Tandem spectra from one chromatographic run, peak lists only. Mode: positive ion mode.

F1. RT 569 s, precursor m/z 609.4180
609.4163 / 62,
607.4130 / 11,
371.1751 / 17,
356.1837 / 20,
355.1784 / 100,
339.1820 / 29,
338.1771 / 29,
297.1942 / 38,
195.1535 / 13,
84.9941 / 26

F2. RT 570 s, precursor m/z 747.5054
747.5038 / 37,
745.5948 / 4,
745.5101 / 2,
744.5928 / 6,
495.2875 / 4,
355.1806 / 3,
185.0550 / 7,
184.0520 / 100

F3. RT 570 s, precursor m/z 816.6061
816.6007 / 82,
814.5876 / 37,
799.6018 / 15,
798.5926 / 26,
760.5363 / 15,
759.5320 / 34,
635.5375 / 8,
184.0519 / 100,
132.0751 / 10,
104.0760 / 20

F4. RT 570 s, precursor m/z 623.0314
623.0314 / 100,
558.0149 / 25,
540.0041 / 80,
477.9838 / 36,
475.9905 / 18,
455.9848 / 16,
415.9636 / 13,
413.9707 / 11,
393.9641 / 17,
355.1788 / 31

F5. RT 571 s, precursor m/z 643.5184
641.4532 / 19,
520.5042 / 18,
519.4931 / 36,
518.4908 / 100,
502.4938 / 15,
501.4819 / 42,
500.4799 / 98,
280.2507 / 28,
263.2415 / 14,
262.2388 / 72

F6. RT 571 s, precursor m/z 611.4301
611.4370 / 41,
609.5032 / 7,
609.4287 / 20,
356.1825 / 22,
355.1786 / 100,
339.1801 / 7,
338.1762 / 17,
297.1938 / 24,
195.1541 / 9,
84.9945 / 14

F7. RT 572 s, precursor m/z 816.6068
816.6041 / 90,
814.5892 / 32,
813.5541 / 13,
799.5984 / 18,
798.5944 / 27,
760.5402 / 17,
759.5319 / 35,
747.5082 / 14,
184.0523 / 100,
104.0760 / 22

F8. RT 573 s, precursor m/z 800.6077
800.6073 / 100,
798.6284 / 3,
797.6273 / 6,
186.0556 / 2,
185.0551 / 11,
184.0521 / 77,
178.0859 / 2,
132.0742 / 7,
124.9713 / 2,
104.0759 / 20

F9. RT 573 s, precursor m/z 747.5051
747.5044 / 100,
745.5947 / 1,
744.5914 / 3,
498.3094 / 5,
497.3062 / 16,
492.2663 / 1,
491.2578 / 6,
313.2634 / 2,
185.0557 / 2,
184.0522 / 45

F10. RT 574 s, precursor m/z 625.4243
625.4271 / 20,
623.4448 / 40,
623.0312 / 23,
622.0290 / 100,
558.0148 / 5,
540.0038 / 15,
477.9856 / 4,
356.1832 / 5,
355.1790 / 15,
341.1998 / 5

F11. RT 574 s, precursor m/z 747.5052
747.5043 / 100,
744.5952 / 2,
498.3092 / 5,
497.3048 / 17,
492.2614 / 2,
491.2589 / 8,
313.2626 / 3,
239.2210 / 2,
185.0551 / 3,
184.0522 / 47

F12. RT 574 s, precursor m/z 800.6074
800.6066 / 100,
798.6332 / 3,
797.6303 / 6,
186.0573 / 2,
185.0556 / 9,
184.0520 / 79,
178.0862 / 2,
132.0750 / 7,
104.0758 / 16

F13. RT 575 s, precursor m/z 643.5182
641.4253 / 27,
520.5039 / 23,
519.4942 / 36,
518.4904 / 100,
502.4948 / 18,
501.4844 / 35,
500.4796 / 92,
355.1786 / 20,
280.2510 / 25,
262.2379 / 64

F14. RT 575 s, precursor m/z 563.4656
561.4328 / 53,
560.5115 / 18,
314.2643 / 18,
313.2627 / 100,
310.3018 / 31,
307.2152 / 15,
282.2648 / 25,
233.1708 / 27,
149.1100 / 17,
147.0915 / 17

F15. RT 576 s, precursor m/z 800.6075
800.6076 / 100,
798.6293 / 3,
797.6299 / 6,
185.0553 / 9,
184.0522 / 85,
132.0747 / 7,
124.9717 / 3,
104.0759 / 18,
86.0624 / 2

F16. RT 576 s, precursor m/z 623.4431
623.4435 / 100,
558.0139 / 12,
540.0037 / 33,
477.9860 / 14,
475.9892 / 8,
455.9836 / 6,
413.9711 / 6,
393.9642 / 7,
355.1769 / 7,
339.1833 / 6

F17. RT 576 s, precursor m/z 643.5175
641.4522 / 34,
520.5035 / 30,
519.4940 / 39,
518.4906 / 96,
502.4945 / 28,
501.4833 / 44,
500.4793 / 100,
280.2496 / 30,
264.2531 / 19,
262.2380 / 64

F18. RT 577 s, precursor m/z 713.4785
713.4803 / 9,
711.5185 / 3,
711.4741 / 4,
357.1839 / 4,
356.1824 / 27,
355.1793 / 100,
213.1464 / 2,
184.0530 / 20

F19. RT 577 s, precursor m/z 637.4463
637.4476 / 27,
635.4333 / 13,
634.5056 / 11,
383.2081 / 13,
356.1818 / 19,
355.1783 / 100,
339.1828 / 20,
338.1740 / 11,
337.1685 / 13,
84.9940 / 12

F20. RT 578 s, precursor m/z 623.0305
623.0304 / 100,
558.0156 / 20,
540.0044 / 83,
477.9858 / 29,
475.9910 / 17,
455.9810 / 13,
415.9661 / 11,
413.9714 / 12,
393.9635 / 17,
331.9442 / 10

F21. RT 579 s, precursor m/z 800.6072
800.6070 / 100,
798.6401 / 3,
797.6270 / 6,
186.0573 / 2,
185.0553 / 12,
184.0521 / 92,
178.0861 / 2,
132.0752 / 11,
124.9720 / 2,
104.0759 / 23

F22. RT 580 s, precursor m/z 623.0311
623.0309 / 100,
558.0147 / 26,
540.0041 / 81,
477.9857 / 30,
475.9868 / 18,
455.9812 / 14,
415.9678 / 13,
413.9691 / 11,
393.9639 / 20,
339.1842 / 11

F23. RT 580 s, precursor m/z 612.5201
612.5194 / 100,
610.5044 / 12,
610.4378 / 19,
609.5038 / 12,
609.4348 / 27,
356.1817 / 11,
355.1786 / 52,
341.1972 / 7,
297.1939 / 29,
84.9939 / 12

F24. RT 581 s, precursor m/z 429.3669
429.3655 / 14,
233.1376 / 8,
205.1023 / 19,
191.0855 / 24,
177.0689 / 14,
175.0900 / 8,
166.0709 / 13,
165.0679 / 100,
163.0880 / 17,
149.0707 / 17

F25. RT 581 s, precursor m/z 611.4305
611.4327 / 100,
609.5072 / 29,
609.4225 / 43,
608.4940 / 10,
356.1823 / 24,
355.1789 / 77,
339.1827 / 9,
338.1750 / 10,
297.1944 / 23,
84.9931 / 12

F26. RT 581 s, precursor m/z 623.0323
623.0315 / 100,
558.0132 / 24,
540.0056 / 80,
477.9846 / 22,
475.9892 / 14,
455.9803 / 11,
413.9669 / 11,
393.9621 / 17,
355.1787 / 11,
84.9951 / 9

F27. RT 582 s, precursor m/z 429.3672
429.3657 / 13,
219.1200 / 12,
205.1038 / 18,
191.0861 / 22,
177.0698 / 21,
175.0884 / 10,
166.0709 / 14,
165.0677 / 100,
163.0873 / 14,
149.0713 / 17

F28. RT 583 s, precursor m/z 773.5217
773.5243 / 78,
771.6131 / 7,
771.5445 / 7,
770.5575 / 6,
517.2796 / 6,
498.3079 / 5,
497.3087 / 9,
359.0198 / 7,
355.0605 / 14,
184.0524 / 100

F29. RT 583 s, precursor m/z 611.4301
609.4966 / 26,
609.4205 / 100,
608.6710 / 25,
608.4930 / 23,
356.1802 / 26,
355.1795 / 81,
297.1942 / 32,
195.1540 / 20,
188.0235 / 30,
84.9939 / 29

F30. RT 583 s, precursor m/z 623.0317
623.0323 / 100,
558.0140 / 26,
540.0035 / 88,
477.9857 / 32,
475.9908 / 16,
455.9828 / 14,
415.9661 / 10,
393.9630 / 18,
339.1838 / 11,
331.9436 / 11

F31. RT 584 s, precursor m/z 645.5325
643.4395 / 29,
521.5085 / 33,
520.5072 / 91,
518.4901 / 86,
503.4977 / 32,
502.4957 / 100,
500.4801 / 77,
280.2500 / 54,
264.2539 / 70,
262.2379 / 58

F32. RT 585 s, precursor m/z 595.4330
595.4316 / 92,
593.4111 / 100,
479.3326 / 11,
343.2131 / 21,
341.1967 / 28,
340.1873 / 20,
339.1826 / 83,
337.1614 / 34,
325.2023 / 13,
237.0920 / 26

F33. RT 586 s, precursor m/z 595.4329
595.4330 / 68,
593.4153 / 63,
592.6750 / 7,
343.2170 / 10,
341.1987 / 32,
340.1868 / 20,
339.1831 / 100,
337.1656 / 21,
325.2023 / 26,
323.1888 / 9

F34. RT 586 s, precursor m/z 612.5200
612.5190 / 100,
610.4328 / 13,
609.4359 / 17,
555.4363 / 6,
357.1955 / 13,
355.1779 / 8,
339.1793 / 7,
338.1770 / 10,
297.1949 / 20,
84.9943 / 8

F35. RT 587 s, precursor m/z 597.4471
597.4481 / 100,
595.4317 / 88,
594.4231 / 18,
343.2139 / 22,
342.2018 / 8,
341.1978 / 42,
340.1866 / 10,
339.1829 / 41,
325.2032 / 23,
313.2613 / 12

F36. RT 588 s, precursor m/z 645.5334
643.4556 / 35,
521.5104 / 48,
520.5048 / 100,
518.4903 / 54,
503.4986 / 40,
502.4953 / 86,
500.4780 / 53,
280.2497 / 37,
264.2535 / 72,
262.2386 / 39

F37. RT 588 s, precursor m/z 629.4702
629.4697 / 100,
627.5351 / 29,
627.4431 / 78,
626.5305 / 41,
626.4273 / 26,
373.2264 / 41,
371.2121 / 16,
343.2159 / 22,
341.1990 / 30,
325.2022 / 18

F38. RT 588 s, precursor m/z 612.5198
612.5206 / 100,
610.4354 / 18,
609.4308 / 25,
555.4374 / 7,
357.1935 / 10,
355.1785 / 9,
338.1749 / 10,
297.1936 / 18,
177.1413 / 7,
84.9946 / 14

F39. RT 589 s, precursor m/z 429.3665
429.3657 / 16,
219.1200 / 8,
205.1021 / 11,
191.0851 / 11,
177.0688 / 14,
167.0465 / 7,
166.0719 / 11,
165.0677 / 100,
163.0877 / 21,
149.0705 / 14

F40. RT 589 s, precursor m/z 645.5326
643.4549 / 33,
521.5080 / 34,
520.5067 / 95,
518.4909 / 43,
502.4947 / 80,
500.4793 / 40,
343.2144 / 100,
280.2500 / 43,
264.2542 / 64,
262.2393 / 34

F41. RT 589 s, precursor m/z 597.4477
597.4476 / 100,
595.4291 / 41,
594.4187 / 22,
343.2158 / 9,
342.2027 / 6,
341.1992 / 20,
339.2820 / 5,
339.1810 / 8,
313.2614 / 7,
297.1696 / 4

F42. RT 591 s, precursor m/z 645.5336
643.4388 / 19,
521.5093 / 39,
520.5059 / 100,
518.4903 / 42,
503.4974 / 38,
502.4955 / 82,
500.4790 / 41,
280.2492 / 35,
264.2545 / 69,
262.2383 / 33

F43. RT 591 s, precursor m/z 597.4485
597.4475 / 100,
595.4337 / 47,
594.5396 / 6,
594.4212 / 7,
343.2121 / 13,
342.2006 / 9,
341.1983 / 23,
339.1826 / 12,
327.2183 / 5,
313.2616 / 6

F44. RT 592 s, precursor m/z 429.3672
429.3653 / 12,
219.1211 / 10,
205.1030 / 18,
191.0859 / 16,
177.0691 / 20,
175.0896 / 7,
166.0706 / 13,
165.0677 / 100,
163.0877 / 18,
149.0711 / 13

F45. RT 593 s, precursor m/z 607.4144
607.4219 / 26,
605.4545 / 31,
604.4670 / 4,
339.1808 / 14,
338.1731 / 34,
337.1671 / 100,
321.1711 / 6,
310.2104 / 18,
309.2073 / 83,
186.0443 / 3

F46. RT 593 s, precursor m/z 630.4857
628.4456 / 61,
627.5421 / 15,
627.4429 / 100,
357.1997 / 13,
343.2146 / 11,
341.1976 / 17,
327.2184 / 17,
325.2032 / 23,
323.1896 / 10,
175.0899 / 13

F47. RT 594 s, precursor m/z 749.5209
749.5214 / 100,
747.6019 / 5,
747.5588 / 3,
746.5881 / 6,
498.3054 / 4,
497.3065 / 18,
494.2783 / 3,
493.2765 / 6,
196.0745 / 2,
184.0521 / 18

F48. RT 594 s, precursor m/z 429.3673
429.3674 / 11,
219.1221 / 7,
205.1032 / 15,
191.0863 / 14,
177.0696 / 22,
175.0908 / 7,
166.0710 / 12,
165.0680 / 100,
163.0883 / 17,
149.0705 / 10

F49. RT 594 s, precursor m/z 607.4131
607.4206 / 55,
605.4562 / 81,
604.4638 / 22,
339.1811 / 45,
338.1731 / 45,
337.1691 / 85,
310.2113 / 32,
309.2075 / 100,
267.1957 / 31,
161.1080 / 18

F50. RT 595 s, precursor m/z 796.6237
185.0552 / 7,
184.0521 / 100,
132.0748 / 2,
124.9720 / 2,
104.0757 / 6

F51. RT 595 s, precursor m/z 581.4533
581.4530 / 61,
579.4343 / 15,
578.4251 / 6,
327.2166 / 8,
326.2058 / 25,
325.2033 / 100,
323.1881 / 6,
308.1972 / 3,
307.1913 / 5,
161.1098 / 3

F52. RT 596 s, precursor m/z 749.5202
749.5198 / 100,
747.5869 / 3,
747.5204 / 1,
746.5934 / 3,
498.3109 / 3,
497.3056 / 16,
493.2741 / 7,
313.2626 / 2,
185.0540 / 2,
184.0520 / 9

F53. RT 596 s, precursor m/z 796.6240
796.6180 / 10,
185.0544 / 5,
184.0519 / 100,
132.0750 / 3,
104.0765 / 7

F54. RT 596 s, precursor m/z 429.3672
429.3648 / 9,
427.2936 / 12,
219.1192 / 16,
205.1035 / 16,
191.0859 / 18,
177.0690 / 13,
166.0704 / 11,
165.0680 / 100,
163.0876 / 21,
149.0706 / 10

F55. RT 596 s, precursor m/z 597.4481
597.4475 / 100,
595.4333 / 77,
594.5444 / 3,
344.2160 / 3,
343.2138 / 19,
342.2044 / 4,
341.1989 / 19,
340.1852 / 6,
339.1816 / 24,
237.0557 / 3

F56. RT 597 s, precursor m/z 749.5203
749.5206 / 100,
746.5676 / 1,
499.3145 / 1,
498.3088 / 5,
497.3055 / 17,
494.2769 / 2,
493.2736 / 7,
313.2632 / 2,
239.2205 / 1,
184.0526 / 3

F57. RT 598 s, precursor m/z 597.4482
597.4463 / 63,
595.4321 / 100,
553.4196 / 3,
497.3601 / 3,
343.2153 / 9,
341.1969 / 11,
340.1855 / 11,
339.1824 / 34,
325.2028 / 3,
161.0717 / 4

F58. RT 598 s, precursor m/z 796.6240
185.0553 / 6,
184.0524 / 100,
132.0755 / 4,
104.0758 / 7

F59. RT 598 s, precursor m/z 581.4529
581.4496 / 100,
579.4345 / 67,
578.5858 / 8,
578.4271 / 15,
328.2213 / 10,
327.2195 / 33,
326.2077 / 12,
325.2045 / 50,
323.1845 / 17,
161.1079 / 9

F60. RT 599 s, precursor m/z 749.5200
749.5206 / 100,
747.5619 / 5,
747.5135 / 2,
746.5659 / 5,
498.3079 / 6,
497.3065 / 17,
494.2785 / 2,
493.2746 / 6,
185.0563 / 2,
184.0530 / 15

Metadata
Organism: Sarcophyton trocheliophorum
MS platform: maXis
Preparation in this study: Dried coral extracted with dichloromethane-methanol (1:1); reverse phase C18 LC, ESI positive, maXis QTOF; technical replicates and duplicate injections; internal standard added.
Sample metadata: material: soft coral crude extract; method: C18 reverse phase, ESI positive, maXis; setting: West Channel; extract: dichloromethane-methanol (1:1); latitude and longitude as deposited: 7.54 N, 134.47 E
Project: Sarcophyton coral samples from Palau
MassIVE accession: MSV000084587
